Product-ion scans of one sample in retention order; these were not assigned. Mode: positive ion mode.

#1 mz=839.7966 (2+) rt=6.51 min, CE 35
175.1184:8 178.2887:11 445.2507:6 538.2720:12 556.2825:19 609.3093:6 627.3201:6 637.3041:6 645.3302:8 655.3154:6 736.7770:4 754.7846:10 763.7908:16 764.2926:5 772.7961:6 790.3085:7 794.7690:20 795.2706:8 803.2761:11 803.7745:62 804.2757:24 812.2824:19 812.7799:100 813.2814:32 821.2880:7 821.7848:47 822.2856:13 839.7927:17

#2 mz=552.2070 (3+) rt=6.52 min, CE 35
120.0803:5 149.5995:3 149.6093:5 149.6196:5 175.1186:7 290.5870:5 326.5789:7 388.2295:3 442.6579:5 445.2509:13 446.2525:3 457.5259:8 457.8598:5 472.2191:4 492.1736:4 495.8678:4 513.5422:4 513.8756:4 519.5468:80 519.8808:53 520.2153:17 552.2058:100 556.6953:3 558.2421:3 574.2932:7 645.3302:8 743.2980:5 743.7996:4

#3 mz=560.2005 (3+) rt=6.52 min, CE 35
102.0545:14 120.0803:33 175.1187:25 178.2841:22 178.2935:15 314.1635:28 388.2288:24 445.2507:100 446.2539:17 509.5298:20 509.8633:12 515.5325:26 515.8669:16 536.1855:19 536.5200:12 542.1887:28 542.5223:17 548.1921:18 548.5273:14 556.2823:61 557.2853:14 574.2930:65 575.2956:17 609.3072:15 627.3196:23 645.3298:57 646.3312:18 885.1550:19

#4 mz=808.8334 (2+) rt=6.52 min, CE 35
129.1015:3 159.2663:3 162.8772:3 168.3870:3 175.1187:4 178.2829:22 178.2929:29 193.9304:3 379.2472:4 413.8235:4 476.7480:4 509.5603:5 511.4059:5 646.3330:10 755.6222:4 759.4202:9 760.4123:5 761.3463:13 761.8465:4 782.1804:4 810.3351:100 810.8367:31 1029.0756:5 1079.5375:5 1498.5623:4

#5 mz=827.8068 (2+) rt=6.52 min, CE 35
175.1184:3 178.2869:11 192.1208:1 192.8490:1 197.6903:1 207.6951:1 244.1680:1 245.6320:1 368.3739:1 409.2978:1 445.2503:3 472.2185:4 558.2413:2 676.7798:3 685.7844:10 686.2875:3 717.4506:1 760.8038:3 769.8115:11 770.3137:3 778.8171:32 779.3196:11 827.8053:100 905.4752:2 988.1792:2 1055.4095:2 1060.0750:1 1289.5880:2

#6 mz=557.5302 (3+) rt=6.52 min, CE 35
102.0545:10 120.0803:21 149.6000:12 149.6098:22 149.6200:20 149.6301:11 173.0919:8 175.1186:18 201.0866:10 278.6446:8 323.1691:14 388.2298:21 445.2512:100 446.2540:19 499.6334:9 524.8718:8 525.2060:10 548.6465:9 557.5307:19 574.2937:60 575.2968:14 613.6713:11 645.3311:53 646.3358:17 766.1017:11 912.1600:13 913.1667:13 1025.2477:9

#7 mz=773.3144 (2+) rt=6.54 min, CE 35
120.0806:9 127.0500:10 155.0450:6 175.1189:13 214.0820:11 242.0772:18 284.0878:6 343.1245:6 371.1195:13 428.1411:7 445.2517:33 525.1573:8 543.1682:10 574.2942:23 645.3312:54 646.3338:7 690.2358:9 715.3204:6 724.3257:97 724.8273:42 758.4148:31 773.3141:100 803.3200:12 905.4825:25 906.4855:6 1020.5084:6 1077.5305:21 1078.5330:7

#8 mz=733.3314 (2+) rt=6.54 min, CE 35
120.0802:14 149.6060:5 149.6165:7 175.0710:7 175.1184:11 185.0552:16 187.0708:13 242.0764:14 389.1293:9 445.2505:28 561.1766:6 574.2928:25 632.3005:9 645.3295:52 646.3328:12 708.2455:7 724.3244:11 724.8257:9 733.3295:100 758.4134:28 759.4166:9 821.3285:11 892.3657:6 905.4808:21 906.4839:9 1020.5066:5 1077.5281:18 1078.5308:10

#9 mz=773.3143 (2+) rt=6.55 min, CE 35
120.0805:9 127.0499:10 155.0448:6 175.1187:13 214.0816:9 242.0769:18 284.0871:7 343.1242:6 371.1191:12 445.2512:25 446.2542:10 525.1567:7 543.1672:6 574.2934:16 575.2960:12 645.3300:34 646.3331:28 724.8264:100 725.3276:49 725.8286:10 758.4138:17 759.4167:19 774.8157:8 804.3226:8 905.4815:11 906.4839:19 1021.5128:7 1078.5312:18

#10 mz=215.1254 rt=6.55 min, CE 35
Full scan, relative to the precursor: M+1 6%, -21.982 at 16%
43.0177:13 51.9710:5 55.0541:7 75.0258:13 81.0695:16 86.0961:6 90.1198:7 93.0365:8 93.0572:7 93.0695:7 95.0851:12 96.8632:5 128.1065:6 137.0709:9 150.8419:6 215.1247:100

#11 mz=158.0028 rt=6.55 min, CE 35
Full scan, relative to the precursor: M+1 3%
41.0385:3 43.0177:4 55.9342:3 60.9862:20 63.0020:4 70.0648:5 75.9351:9 78.9967:100 80.9447:7 93.9456:5 95.0854:3 97.0072:85 106.9915:51 125.0021:19

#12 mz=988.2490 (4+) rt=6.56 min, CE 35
109.8320:5 109.8598:6 109.8876:4 255.1446:4 272.1710:5 527.3294:5 655.3879:5 751.3774:6 751.8795:5 768.4716:5 843.3983:6 843.7342:8 844.0686:5 881.7424:26 882.0760:36 882.4108:23 882.7444:9 897.5135:7 919.4366:7 919.7714:9 920.1058:5 984.2482:4 984.4976:5 988.2488:100 996.5809:4 1097.6281:5 1194.6819:18 1195.6857:11

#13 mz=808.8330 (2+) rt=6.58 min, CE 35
120.0802:4 127.0496:2 175.1183:6 178.2843:3 238.0815:3 242.0766:3 256.0919:9 313.1138:4 371.1185:2 428.1399:4 428.2243:2 442.1560:3 445.2506:15 540.1322:3 574.2929:10 645.3300:23 666.8116:3 758.4140:12 759.8428:18 760.3448:4 761.2724:3 799.8269:5 808.8314:100 874.3569:3 905.4818:13 1020.5086:4 1077.5305:14 1078.5334:4

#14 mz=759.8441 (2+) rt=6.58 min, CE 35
120.0805:16 169.0604:15 175.1187:20 187.0710:37 238.0819:43 244.0923:10 256.0924:10 295.1035:43 313.1140:16 359.1190:11 424.1457:14 442.1563:32 445.2511:63 574.2932:48 596.1938:16 614.2043:31 632.3005:13 645.3301:100 646.3329:16 750.8373:17 751.3391:9 874.3552:26 905.4813:41 906.4846:11 945.3922:16 1020.5081:12 1077.5291:42 1078.5311:14

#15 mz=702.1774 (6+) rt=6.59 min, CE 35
120.0805:29 129.1020:18 136.0754:15 187.0712:11 221.1283:100 222.1316:12 232.1402:44 249.1230:22 347.1671:16 460.2512:13 699.8442:9 702.1782:65 792.7873:23 792.9875:59 793.1884:72 793.3885:48 793.5888:45 793.7888:16 890.6943:9 890.9447:13 908.4533:18 908.7037:24 908.9531:18 909.2047:13 954.9692:13 955.2190:18 955.4701:13 1077.5371:10

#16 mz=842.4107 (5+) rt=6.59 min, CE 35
120.0805:28 129.1020:16 178.2887:14 221.1285:94 222.1319:10 232.1404:40 249.1233:19 839.4052:7 842.4131:100 854.9470:9 855.4476:9 954.9713:18 955.2224:22 955.4727:9 976.7299:9 976.9813:17 977.2302:12 986.7327:8 986.9857:7 990.7344:33 990.9852:80 991.2363:99 991.4868:61 991.7369:26 1077.0417:17 1077.5425:19 1078.0442:8 1141.5913:8

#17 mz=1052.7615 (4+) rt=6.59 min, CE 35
117.0002:9 117.0280:10 117.0558:9 120.0805:16 129.1020:9 221.1283:62 222.1316:7 232.1402:41 249.1230:11 854.9459:12 855.4480:9 990.9828:12 991.2327:8 991.4837:9 1052.7620:100 1077.0375:7 1077.5405:10 1148.9150:10 1149.2495:9 1210.9358:8 1211.2703:9 1272.9592:8 1273.2928:10 1320.6395:13 1320.9746:40 1321.3086:29 1321.6432:35 1321.9771:17

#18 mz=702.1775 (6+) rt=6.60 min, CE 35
120.0805:27 129.1019:18 136.0753:14 178.2847:13 187.0711:10 221.1282:100 222.1317:12 232.1402:38 249.1229:22 347.1672:14 460.2509:14 702.1766:100 792.7881:20 792.9866:57 793.1880:81 793.3880:47 793.5896:32 793.7894:10 890.6934:10 890.9443:14 908.2013:9 908.4537:19 908.7031:21 908.9540:12 954.9691:18 955.2199:16 955.4692:18 1077.0356:10

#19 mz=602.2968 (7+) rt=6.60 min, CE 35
120.0805:23 129.1020:15 136.0754:85 178.2863:27 187.0712:14 221.1283:87 230.6288:10 232.1404:49 249.1231:19 347.1669:80 460.2512:40 599.5789:15 600.0096:18 602.2959:100 660.8234:12 660.9907:39 661.1578:26 661.3258:22 661.4931:11 710.3473:12 714.7491:10 718.1505:19 718.3500:25 718.5490:13 727.3648:12 750.7610:21 751.1647:10 835.4073:11

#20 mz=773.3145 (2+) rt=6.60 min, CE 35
120.0803:8 127.0497:9 155.0446:7 175.1185:12 185.0552:6 214.0815:10 242.0766:18 284.0870:6 371.1189:12 445.2507:29 525.1572:6 543.1670:9 574.2929:21 645.3303:52 690.2354:7 715.3205:8 724.3253:95 724.8262:31 758.4142:26 759.4174:7 764.3070:7 773.3134:100 803.3192:9 905.4818:23 906.4851:7 1020.5100:8 1077.5300:21 1078.5299:7

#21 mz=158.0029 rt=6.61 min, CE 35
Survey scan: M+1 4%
41.0385:4 43.0177:4 55.0540:4 56.9646:5 57.0697:4 60.9862:23 63.0019:3 67.0541:3 69.0699:3 70.0650:4 74.9374:4 75.9351:12 78.9967:100 80.9448:5 93.9457:5 95.0853:3 97.0072:95 106.9916:61 116.9659:3 125.0021:22

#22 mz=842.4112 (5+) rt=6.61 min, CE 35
120.0803:29 129.1017:20 221.1280:100 222.1313:14 232.1400:41 249.1225:21 854.9429:9 855.4467:21 861.9392:14 908.6987:10 954.9642:10 955.2195:20 955.4665:12 955.9726:12 976.9819:13 977.4830:13 986.4810:9 986.7329:17 990.7375:9 990.9838:31 991.2327:77 991.4821:61 991.7347:46 991.9839:37 992.2332:19 1077.0402:15 1077.5406:20 1078.0424:15

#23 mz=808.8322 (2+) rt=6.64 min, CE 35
120.0802:5 127.0496:3 141.0653:2 175.1184:6 178.2911:2 238.0817:4 242.0766:3 256.0921:7 313.1135:3 428.1407:4 442.1563:3 445.2508:12 540.1324:3 574.2930:10 614.2042:3 645.3303:23 758.4138:12 759.8435:14 760.3452:5 808.8314:100 874.3586:3 905.4815:9 906.4812:2 972.3356:2 1020.5092:3 1077.5303:15 1078.5341:3 1206.5717:2

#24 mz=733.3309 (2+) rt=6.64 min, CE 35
120.0802:20 149.5959:7 149.6053:14 149.6155:19 149.6256:11 175.0707:6 175.1184:14 185.0551:16 187.0706:14 242.0764:15 389.1293:9 445.2504:32 561.1769:7 574.2928:25 632.3004:7 632.8000:9 645.3297:59 646.3329:14 724.3231:11 733.3301:100 758.4131:30 759.4164:9 821.3290:13 905.4821:22 906.4862:7 1020.5151:6 1077.5271:22 1078.5306:9

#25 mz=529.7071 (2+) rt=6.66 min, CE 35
88.0389:5 106.0495:15 120.0803:100 121.0837:5 230.0768:5 253.1176:12 789.2679:4 806.2935:4

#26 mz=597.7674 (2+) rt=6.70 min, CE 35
102.0545:31 118.0858:79 120.0803:51 129.1017:55 145.0602:22 149.5999:15 149.6099:26 149.6202:25 149.6300:15 169.0601:18 172.0710:18 175.1072:100 187.0707:17 201.0863:16 271.1395:23 274.1021:17 289.1503:51 418.1924:37 428.1398:18 446.1510:27 489.2291:79 490.2323:15 575.2073:19 593.2190:18 602.3123:15 688.2905:22 706.3021:37 777.3403:21

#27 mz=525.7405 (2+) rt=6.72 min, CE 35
84.0441:10 86.0960:19 88.0391:13 102.0546:16 118.0858:74 120.0803:100 129.1018:43 169.0603:17 173.0915:11 175.1073:76 175.5331:11 178.2879:23 198.0869:11 201.0868:11 255.1090:11 258.1075:12 271.1393:15 283.1031:12 284.0873:20 289.1501:36 320.1253:11 370.1598:12 373.1330:11 403.1606:17 418.1930:22 431.1565:20 489.2305:30 562.2520:18

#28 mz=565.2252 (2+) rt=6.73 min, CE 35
87.0550:6 88.0390:6 90.0547:7 120.0805:100 121.0838:5 159.0761:6 177.0869:60 207.1126:5 230.0772:9 235.1078:8 244.0929:3 306.1454:3 324.1556:10 344.1208:3 473.1635:5 477.1861:4 512.1952:3 520.7020:6 556.2207:5 602.2065:3 789.2726:5 806.2965:6 936.3413:3

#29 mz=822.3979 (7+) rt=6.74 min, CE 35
120.0805:61 129.1020:29 136.0755:65 145.0970:53 173.0919:38 178.2871:34 232.1403:80 819.9684:42 820.1112:55 820.2544:100 820.3973:74 820.5409:61 822.3970:98 916.2510:30 931.1151:24 945.4629:48 945.6640:65 945.8641:75 946.0658:51 974.8765:23 975.0776:41 975.2778:55 975.4784:26 995.0859:50 995.2871:74 995.4865:76 995.6875:64 1077.0386:24

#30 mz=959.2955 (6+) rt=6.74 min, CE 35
136.0753:35 145.0969:40 173.0918:33 178.2900:24 232.1403:62 945.6690:24 956.4641:28 956.6313:39 956.7975:52 956.9664:40 957.1335:26 959.2975:100 995.0914:24 995.2911:33 995.4908:32 995.6916:24 1017.3001:27 1017.4995:21 1017.7004:33 1017.8990:27 1053.5164:23 1053.7157:31 1053.9170:27 1182.0826:25 1218.5992:24 1243.6129:33 1243.8633:37 1244.1136:41

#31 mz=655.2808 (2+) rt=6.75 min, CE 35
102.0548:18 118.0861:69 120.0806:45 129.1020:51 169.0606:17 175.0713:16 175.1077:100 185.0556:25 187.0712:30 201.0868:17 232.1292:23 242.0771:24 244.0927:15 271.1399:21 289.1508:55 389.1301:16 418.1931:46 489.2299:79 561.1783:20 602.3138:25 690.2357:14 708.2462:26 749.3818:15 803.3200:15 821.3299:38 822.3325:15 892.3665:20 1021.4083:15

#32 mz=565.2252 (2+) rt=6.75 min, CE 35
87.0551:7 88.0391:7 90.0546:7 102.0545:4 120.0803:100 121.0837:23 144.2309:3 159.0760:7 177.0866:63 178.0901:10 178.2897:44 187.0715:3 207.1122:6 213.0507:4 230.0768:10 235.1072:5 312.0741:3 324.1548:9 325.1588:4 477.6850:4 521.2005:5 548.2061:4 590.3278:3 622.5590:4 806.2955:5 807.2956:6 820.6816:4 954.3601:5

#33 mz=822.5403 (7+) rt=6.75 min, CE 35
120.0802:11 136.0750:12 145.0965:10 173.0914:9 178.2895:22 232.1397:16 798.1001:7 798.2399:6 819.8240:8 819.9672:16 820.1083:15 820.2506:16 820.3962:8 822.5382:100 893.4363:7 916.4472:6 930.9448:6 945.2614:6 945.4617:15 945.6620:14 945.8620:13 974.8754:6 975.0787:7 975.2725:7 995.0843:17 995.2867:20 995.4821:8 1017.2927:8

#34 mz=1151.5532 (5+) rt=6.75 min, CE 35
127.9489:3 145.0966:5 149.5975:3 149.6071:6 149.6173:6 149.6270:4 173.0914:3 232.1401:7 1148.5571:3 1149.2528:3 1151.5522:100 1181.8265:4 1218.3427:3 1243.6042:3 1243.8523:3 1244.1066:6 1244.3601:3 1275.6073:3 1275.8706:4 1276.1171:5 1276.3726:5 1316.6334:4 1316.8822:4 1317.1378:6 1317.3868:4 1317.6376:3 1349.3986:3 1370.9081:3

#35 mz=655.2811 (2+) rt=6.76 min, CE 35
102.0545:16 118.0858:55 120.0803:39 129.1017:50 169.0602:18 172.0713:14 175.0709:18 175.1072:100 176.1107:19 185.0551:18 187.0708:26 201.0865:11 232.1287:14 242.0766:26 271.1395:16 289.1502:57 290.1536:15 418.1927:27 419.1942:14 489.2290:51 490.2329:31 602.3129:13 708.2448:11 709.2473:22 804.3192:11 821.3298:16 822.3301:24 893.3691:18

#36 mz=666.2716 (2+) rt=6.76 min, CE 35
102.0545:6 118.0856:9 129.1017:10 130.0494:7 149.5942:8 149.6038:15 149.6140:20 149.6242:15 149.6337:7 175.0708:16 175.1071:10 185.0552:14 187.0711:8 203.0658:12 212.0637:6 242.0767:15 311.1321:17 389.1291:10 511.2110:15 565.2408:16 624.2967:11 657.2652:21 657.7642:10 666.2683:100 672.2955:16 771.3633:21 943.4112:21 944.4131:11

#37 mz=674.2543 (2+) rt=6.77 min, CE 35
149.5639:5 149.5732:5 149.5819:6 149.5911:8 149.6003:17 149.6100:30 149.6202:27 149.6300:17 149.6384:9 149.6481:6 149.6561:6 178.2863:6 214.0675:4 321.7694:4 388.9639:4 493.5859:4 567.2083:7 616.7394:12 617.2419:8 624.7183:8 630.1875:5 665.2485:7 665.7435:7 672.2239:5 674.2522:100 699.9515:5 848.2155:5 890.6392:4

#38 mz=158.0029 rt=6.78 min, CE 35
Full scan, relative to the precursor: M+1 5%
41.0385:4 43.0177:3 56.9647:5 57.0697:4 60.9862:21 63.0020:5 70.0649:5 74.9373:5 75.9351:13 78.9967:100 80.9447:6 93.9456:6 95.0852:4 97.0072:97 106.9916:55 116.9614:5 116.9659:4 125.0020:24

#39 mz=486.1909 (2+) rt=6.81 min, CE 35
87.0551:3 120.0806:100 121.0839:7 166.0861:41 167.0895:4 230.0774:4

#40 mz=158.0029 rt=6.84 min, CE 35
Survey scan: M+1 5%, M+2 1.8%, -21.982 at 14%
41.0384:4 43.0177:4 56.9645:4 57.0697:4 60.9862:22 63.0019:4 67.0541:4 70.0649:6 74.9371:3 75.9351:11 78.9967:100 80.9448:6 93.9454:6 95.0853:5 97.0072:89 106.9915:55 116.9615:4 125.0021:25

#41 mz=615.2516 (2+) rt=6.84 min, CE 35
89.1293:5 90.0545:5 101.0700:5 102.3561:5 118.8216:6 120.0803:100 121.7801:5 127.2167:5 134.3470:6 149.7809:7 154.9739:7 159.0759:8 176.5859:6 177.0867:67 177.6657:9 178.2908:15 188.6349:7 192.9398:7 204.8364:9 252.3999:10 294.2607:8 512.9258:9 527.2048:10 570.7278:11 599.0345:9 606.2462:17 606.7480:15 906.3502:16

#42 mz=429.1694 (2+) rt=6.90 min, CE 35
88.0391:4 102.0547:4 120.0806:100 121.0839:7 166.0861:45 167.0895:3 185.0557:3 230.0775:5

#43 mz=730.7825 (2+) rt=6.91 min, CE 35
118.0858:53 120.0803:34 129.1017:37 169.0601:21 172.0710:24 175.1071:100 178.2843:18 178.2919:22 201.0858:21 232.1288:27 256.0921:22 271.1399:28 289.1501:71 301.1144:18 313.1125:21 371.1190:20 418.1926:47 442.1578:25 489.2297:76 602.3126:35 712.1792:23 721.7776:28 756.8508:24 761.2711:56 874.3541:52 875.3605:22 945.3950:19 972.3316:21

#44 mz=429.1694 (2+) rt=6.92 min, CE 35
102.0547:4 103.0387:5 120.0805:100 121.0838:9 166.0860:42 167.0894:6 178.2838:6 178.2936:5 185.0549:3 216.1228:3 230.0773:3 241.0815:3 413.2385:3

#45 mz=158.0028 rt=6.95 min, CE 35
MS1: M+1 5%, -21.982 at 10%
41.0384:3 57.0697:3 60.9862:11 70.0648:4 75.9350:9 78.9967:52 93.9455:5 95.0852:4 97.0072:100 106.9915:27 116.9658:4 120.0231:8 125.0021:32

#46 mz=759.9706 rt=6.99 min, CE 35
120.0803:11 129.1018:4 149.6088:6 149.6193:6 207.1122:4 267.1486:12 295.1435:4 743.8730:5 744.2310:5 755.0323:5 755.3641:5 757.3677:5 759.9687:100

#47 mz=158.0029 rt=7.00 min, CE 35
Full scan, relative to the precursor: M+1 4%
41.0384:4 43.0177:4 56.9646:4 57.0696:4 60.9862:19 70.0648:3 74.9373:3 75.9351:15 78.9967:100 80.9447:5 93.9457:4 95.0852:5 97.0072:91 106.9916:45 116.9614:6 120.0233:4 125.0022:22

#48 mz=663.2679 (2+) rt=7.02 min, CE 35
106.0495:7 120.0804:100 121.0837:5 149.6083:3 149.6168:4 235.1075:3 240.1341:6 253.1180:18 337.1506:3 382.1722:4 497.1991:6 611.2432:3 723.2609:3 740.2850:10 741.2874:3 926.3502:5 1073.4189:3

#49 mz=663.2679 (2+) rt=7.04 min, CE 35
106.0496:6 120.0805:100 121.0838:17 240.1341:4 253.1180:19 254.1212:5 382.1717:4 497.1984:5 740.2828:6 741.2855:8 927.3483:6 1074.4155:4

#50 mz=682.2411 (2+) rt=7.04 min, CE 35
120.0802:24 149.6058:2 149.6160:2 149.6261:2 323.1023:2 325.0973:2 367.6252:2 375.6207:3 389.6180:2 434.1447:2 437.1453:2 482.6503:5 483.1516:2 491.6582:2 542.1870:5 542.6871:2 556.1848:2 565.1896:2 615.7211:4 616.2217:4 629.7192:2 630.2178:2 638.7242:4 639.2262:3 649.1870:2 673.2337:3 673.7311:4 682.2397:100

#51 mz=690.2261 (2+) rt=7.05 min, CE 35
119.0724:4 120.0802:100 121.0836:9 178.2877:7 253.1175:10 453.1167:3 550.1727:4 550.6742:5 564.1700:5 623.7064:5 624.2090:3 637.7048:5 638.2048:4 665.1595:5 681.2213:4 681.7188:5 690.2258:34 794.2026:4 980.2649:4 1126.3286:4 1127.3313:6

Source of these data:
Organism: Homo sapiens
Acquired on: Thermo Orbitrap Fusion Lumos Tribrid
This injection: clinical group: leukemia, long-term responder to CD19 CAR T therapy; material: bone marrow serum; treatment: CD19 CAR T cell therapy; time: day 28 after CAR T infusion; method: reversed-phase positive; outcome: Long-term responders
Dataset: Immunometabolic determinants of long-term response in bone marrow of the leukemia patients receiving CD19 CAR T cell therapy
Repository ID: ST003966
